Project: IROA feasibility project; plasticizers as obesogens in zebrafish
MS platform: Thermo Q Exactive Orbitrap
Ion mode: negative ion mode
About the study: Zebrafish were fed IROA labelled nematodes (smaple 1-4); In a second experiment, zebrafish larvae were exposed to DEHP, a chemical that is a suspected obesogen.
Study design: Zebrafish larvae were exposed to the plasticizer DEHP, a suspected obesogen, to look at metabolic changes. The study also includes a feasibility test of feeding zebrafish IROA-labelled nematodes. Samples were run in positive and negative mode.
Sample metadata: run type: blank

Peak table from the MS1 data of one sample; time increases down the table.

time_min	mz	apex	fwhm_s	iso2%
7.83	175.959	5.0e4	284	-
7.83	90.992	2.7e4	3	-
7.83	205.073	6.6e3	2	-
7.85	189.078	6.4e3	4	-
7.85	201.077	6.4e3	6	-
7.86	144.943	6.2e3	2	-
7.86	126.881	6.1e3	9	-
7.86	203.093	5.8e3	3	-
7.87	110.044	6.0e3	3	-
7.87	218.986	5.9e3	2	-
7.87	96.009	1.6e4	16	-
7.87	187.993	7.0e3	1	-
7.88	359.098	5.9e3	2	-
7.89	144.943	7.1e3	1	-
7.89	159.066	2.4e4	10	-
7.91	166.924	3.2e4	274	-
7.91	78.958	1.4e4	28	-
7.92	89.991	4.6e4	15	-
7.92	92.025	4.0e4	2	-
7.92	318.830	6.8e3	2	-
7.93	95.025	2.5e4	2	-
7.93	84.028	1.2e4	21	-
7.93	137.024	1.1e4	5	-
7.94	188.933	8.2e3	4	-
7.94	190.001	6.7e3	2	-
7.95	188.994	8.6e3	2	-
7.96	92.025	3.5e4	1	-
7.96	162.839	2.5e4	178	-
7.97	72.992	4.4e4	4	-
7.97	110.036	2.2e4	44	-
7.97	171.067	6.1e3	2	-
7.98	92.025	3.8e4	2	-
7.98	359.098	8.7e3	3	-
7.98	95.025	2.2e4	24	-
7.99	112.040	7.8e3	3	-
7.99	133.041	6.2e3	5	-
8.00	172.868	6.2e3	5	-
8.00	121.944	6.1e3	4	-
8.01	90.999	1.2e4	2	-
8.01	224.963	7.2e3	1	-
8.02	92.025	3.9e4	2	-
8.02	96.960	3.4e4	24	-
8.02	107.044	1.1e4	54	-
8.03	101.024	5.9e3	2	-
8.03	238.878	8.2e3	2	-
8.07	112.040	6.0e3	3	-
8.07	146.036	5.9e3	2	-
8.08	212.979	1.3e4	4	-
8.09	168.989	1.4e4	4	-
8.11	72.992	3.7e4	9	-
8.11	121.030	3.4e4	30	-
8.11	199.981	6.9e3	2	-
8.11	92.025	3.7e4	7	-
8.11	259.876	9.0e3	3	-
8.11	154.898	5.9e3	3	-
8.12	160.842	2.6e4	229	-
8.12	112.051	6.1e3	2	-
8.12	96.009	1.2e4	5	-
8.12	136.909	7.3e3	9	-
8.12	203.092	7.2e3	4	-
8.13	188.933	7.4e3	7	-
8.13	101.035	5.8e3	1	-
8.14	87.019	8.7e3	34	-
8.16	103.014	1.7e4	34	-
8.16	213.963	1.0e4	2	-
8.16	96.960	3.0e4	17	-
8.17	146.923	6.7e3	6	-
8.19	198.894	9.2e3	9	-
8.19	170.871	9.8e3	7	-
8.19	126.881	6.5e3	2	-
8.20	92.025	2.9e4	2	-
8.20	159.980	9.1e3	8	-
8.20	191.989	6.7e3	1	-
8.20	171.067	5.8e3	3	-
8.21	92.928	1.0e4	24	-
8.21	118.966	7.5e3	5	-
8.21	187.097	6.6e3	3	-
8.22	90.998	1.0e4	2	-
8.25	90.998	1.1e4	2	-
8.25	186.113	1.1e4	2	-
8.25	117.020	8.2e3	3	-
8.26	146.947	5.8e3	4	-
8.27	92.025	3.0e4	3	-
8.27	72.992	2.7e4	10	-
8.27	182.057	6.1e3	4	-
8.28	80.025	6.8e3	4	-
8.28	92.025	2.8e4	6	-
8.28	74.024	6.0e3	4	-
8.29	171.002	5.8e3	3	-
8.30	151.063	5.9e3	2	-
8.31	90.998	1.0e4	5	-
8.31	180.923	5.9e3	5	-
8.32	75.008	1.6e4	4	-
8.32	91.030	1.0e4	2	-
8.33	247.119	1.4e4	3	-
8.34	164.836	7.5e3	4	-
8.34	154.928	7.0e3	1	-
8.35	78.958	1.5e4	19	-
8.38	154.898	6.6e3	5	-
8.38	94.925	6.4e3	5	-
8.39	168.003	6.3e3	3	-
8.39	118.966	7.9e3	1	-
8.39	126.881	7.8e3	4	-
8.40	171.002	6.3e3	1	-
8.41	219.893	1.3e4	24	-
8.42	97.040	1.6e4	23	-
8.43	94.980	1.0e4	16	-
8.43	92.025	2.6e4	9	-
8.43	72.992	2.4e4	16	-
8.44	185.082	6.2e3	5	-
8.44	98.024	2.0e4	5	-
8.44	130.966	1.0e4	57	-
8.45	75.008	1.7e4	27	-
8.45	187.097	1.2e4	8	-
8.45	86.024	8.6e3	12	-
8.45	294.885	5.9e3	6	-
8.46	128.010	6.7e3	4	-
8.47	96.960	3.0e4	13	-
8.48	92.007	5.0e4	11	-
8.48	178.949	3.7e4	267	-
8.48	91.030	8.0e3	2	-
8.50	98.024	1.9e4	27	-
8.50	238.878	9.9e3	3	-
8.50	576.863	7.4e3	7	-
8.51	481.266	8.0e3	3	-
8.53	92.025	2.4e4	6	-
8.53	582.882	6.3e3	3	-
8.54	198.894	8.9e3	7	-
8.54	112.989	2.4e4	13	-
8.55	361.223	1.8e4	5	-
8.57	198.989	6.6e3	3	-
8.58	195.064	2.6e4	3	-
8.58	161.046	5.9e3	2	-
8.58	257.034	8.4e3	3	-
8.58	304.914	4.6e4	206	-
8.59	191.946	6.3e3	7	-
8.60	90.999	1.5e4	18	-
8.60	171.002	6.5e3	3	-
8.60	89.991	1.4e4	12	-
8.60	82.971	1.2e4	16	-
8.61	175.097	2.0e4	10	-
8.64	372.902	1.7e4	146	-
8.65	138.031	7.0e3	4	-
8.65	361.223	2.5e4	2	-
8.65	112.989	2.1e4	1	-
8.66	112.999	3.6e4	16	-
8.66	82.971	1.2e4	15	-
8.66	168.989	7.1e3	6	-
8.67	78.958	1.1e4	3	-
8.67	96.960	3.1e4	53	-
8.69	259.876	8.9e3	5	-
8.70	112.989	2.0e4	3	-
8.70	576.863	6.9e3	2	-
8.70	145.087	6.2e3	5	-
8.71	126.881	6.7e3	7	-
8.72	429.210	8.2e3	3	-
8.74	172.868	7.0e3	2	-
8.74	217.108	1.3e4	2	-
8.74	187.097	1.3e4	5	-
8.74	78.958	1.1e4	5	-
8.74	261.134	9.5e3	2	-
8.76	326.903	7.1e3	3	-
8.76	83.036	1.1e4	127	-
8.76	239.054	1.0e4	6	-
8.77	481.265	1.3e4	2	-
8.77	198.894	8.4e3	1	-
8.77	212.979	5.9e3	4	-
8.77	228.994	2.0e4	23	-
8.79	172.070	1.5e4	6	-
8.79	127.076	1.0e4	7	-
8.80	128.010	6.3e3	6	-
8.81	92.025	2.4e4	18	-
8.81	144.943	7.0e3	1	-
8.81	78.958	1.3e4	3	-
8.82	481.266	7.9e3	3	-
8.83	305.161	6.8e3	2	-
8.84	157.087	1.5e4	15	-
8.84	164.047	6.7e3	4	-
8.84	91.027	9.8e3	40	-
8.87	160.976	1.1e4	49	-
8.88	112.989	2.3e4	11	-
8.89	201.114	1.5e4	3	-
8.89	90.998	1.3e4	7	-
8.89	259.118	7.6e3	2	-
8.89	121.041	6.2e3	4	-
8.89	198.894	9.6e3	3	-
8.89	261.135	4.1e4	2	-
8.89	329.122	6.5e3	1	-
8.89	132.057	6.1e3	2	-
8.89	135.045	6.0e3	3	-
8.92	112.955	7.7e3	76	-
8.92	308.915	6.0e3	2	-
8.93	172.941	7.6e3	5	-
8.93	72.992	8.6e3	5	-
8.93	582.882	7.1e3	9	-
8.94	361.223	2.5e4	3	-
8.94	234.912	6.8e3	2	-
8.95	98.024	1.2e4	1	-
8.96	326.903	7.1e3	11	-
8.96	231.931	1.4e4	293	-
